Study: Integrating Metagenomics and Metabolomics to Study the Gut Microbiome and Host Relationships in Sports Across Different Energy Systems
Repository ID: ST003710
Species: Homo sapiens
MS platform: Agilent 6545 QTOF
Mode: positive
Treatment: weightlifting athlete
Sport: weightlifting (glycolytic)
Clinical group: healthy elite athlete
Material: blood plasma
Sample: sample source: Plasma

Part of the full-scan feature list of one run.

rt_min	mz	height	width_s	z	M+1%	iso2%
15.26	464.431	2.7e3	13	-	-	-
15.26	447.405	2.7e3	14	-	-	-
15.26	929.482	2.5e3	103	-	-	-
15.26	615.458	2.0e3	17	-	-	-
15.26	755.610	1.8e3	7	-	-	-
15.26	121.072	1.6e3	6	-	-	-
15.26	841.484	1.4e3	4	-	-	-
15.28	717.590	4.5e3	51	-	-	-
15.28	672.527	3.8e3	6	1	57	-
15.28	888.521	2.3e3	96	1	66	-
15.28	789.672	2.1e3	5	-	-	-
15.28	419.350	1.7e3	9	-	-	-
15.28	487.339	1.7e3	5	-	-	-
15.28	850.663	1.6e3	9	-	-	-
15.28	628.467	1.4e3	18	-	-	-
15.30	825.484	7.8e3	40	1	53	-
15.30	746.569	6.3e3	12	-	-	-
15.30	600.484	4.4e3	5	1	50	-
15.30	798.621	4.2e3	13	-	-	-
15.30	539.431	3.7e3	17	-	-	-
15.30	805.502	3.2e3	44	-	-	-
15.30	773.650	2.9e3	19	1	73	-
15.30	195.123	2.5e3	17	-	-	-
15.30	107.049	2.1e3	26	-	-	-
15.30	562.417	2.1e3	16	-	-	-
15.30	890.497	2.0e3	10	-	-	-
15.30	821.658	1.8e3	22	-	-	-
15.30	256.263	1.6e3	6	-	-	-
15.30	757.680	1.6e3	10	-	-	-
15.31	403.378	3.1e3	12	-	-	-
15.31	371.245	2.9e3	37	-	-	-
15.31	299.258	2.8e3	4	-	-	-
15.31	785.491	1.9e3	29	-	-	-
15.31	349.295	1.5e3	11	-	-	-
15.31	721.554	1.4e3	10	-	-	-
15.33	509.382	6.0e3	4	-	-	-
15.33	521.421	5.1e3	12	1	44	-
15.33	628.501	4.4e3	7	-	-	-
15.33	455.374	4.1e3	5	-	-	-
15.33	771.513	1.8e3	7	-	-	-
15.33	377.340	1.5e3	6	-	-	-
15.35	820.587	8.0e3	36	-	-	-
15.35	264.269	4.8e3	38	-	-	-
15.35	469.388	1.8e3	6	-	-	-
15.35	831.622	1.7e3	5	-	-	-
15.35	849.654	1.2e3	8	-	-	-
15.36	755.591	2.1e3	17	-	-	-
15.36	283.263	1.9e3	21	-	-	-
15.36	772.037	1.7e3	19	-	-	-
15.36	97.101	1.4e3	6	-	-	-
15.38	584.475	5.7e3	6	1	35	-
15.38	805.615	2.7e3	8	-	-	-
15.38	753.588	2.1e3	26	-	-	-
15.38	841.457	2.0e3	26	-	-	-
15.38	771.027	1.7e3	5	-	-	-
15.38	265.273	1.5e3	11	-	-	-
15.38	121.073	1.4e3	6	-	-	-
15.38	304.333	1.3e3	21	-	-	-
15.40	80.940	2.9e3	71	-	-	-
15.40	865.527	1.8e3	26	-	-	-
15.40	732.030	1.6e3	12	-	-	-
15.40	898.461	1.5e3	18	-	-	-
15.40	856.714	1.2e3	9	-	-	-
15.41	540.447	6.5e3	6	1	45	-
15.41	774.631	2.7e3	8	1	46	-
15.41	304.319	2.0e3	10	-	-	-
15.41	543.431	1.6e3	12	-	-	-
15.43	741.532	7.7e3	42	-	-	-
15.43	821.590	4.3e3	38	1	83	-
15.43	739.517	3.9e3	26	-	-	-
15.43	707.589	2.9e3	45	-	-	-
15.43	803.496	2.6e3	44	-	-	-
15.43	827.488	2.5e3	45	-	-	-
15.43	816.620	2.2e3	7	-	-	-
15.43	794.510	1.6e3	6	-	-	-
15.43	860.537	1.5e3	18	-	-	-
15.45	823.530	3.3e3	18	-	-	-
15.45	720.589	3.0e3	181	-	-	-
15.45	789.677	2.3e3	6	-	-	-
15.45	230.248	2.0e3	11	-	-	-
15.45	770.023	1.3e3	10	-	-	-
15.46	496.422	7.2e3	5	1	37	-
15.46	844.562	1.9e3	8	-	-	-
15.46	771.527	1.7e3	9	-	-	-
15.46	139.112	1.5e3	23	-	-	-
15.48	125.000	6.8e3	46	-	-	-
15.48	535.399	4.0e3	7	-	-	-
15.48	575.468	2.4e3	10	-	-	-
15.48	753.559	2.3e3	15	-	-	-
15.48	826.559	1.9e3	20	-	-	-
15.48	783.470	1.7e3	12	-	-	-
15.50	452.396	6.7e3	5	-	-	-
15.50	435.369	3.2e3	6	-	-	-
15.50	743.538	2.9e3	23	-	-	-
15.50	734.611	2.6e3	6	-	-	-
15.50	802.568	1.4e3	19	-	-	-
15.51	223.064	8.1e3	3	-	-	-
15.51	355.071	7.1e3	3	-	-	-
15.51	554.177	4.7e3	8	-	-	-
15.51	823.470	3.5e3	18	1	59	-
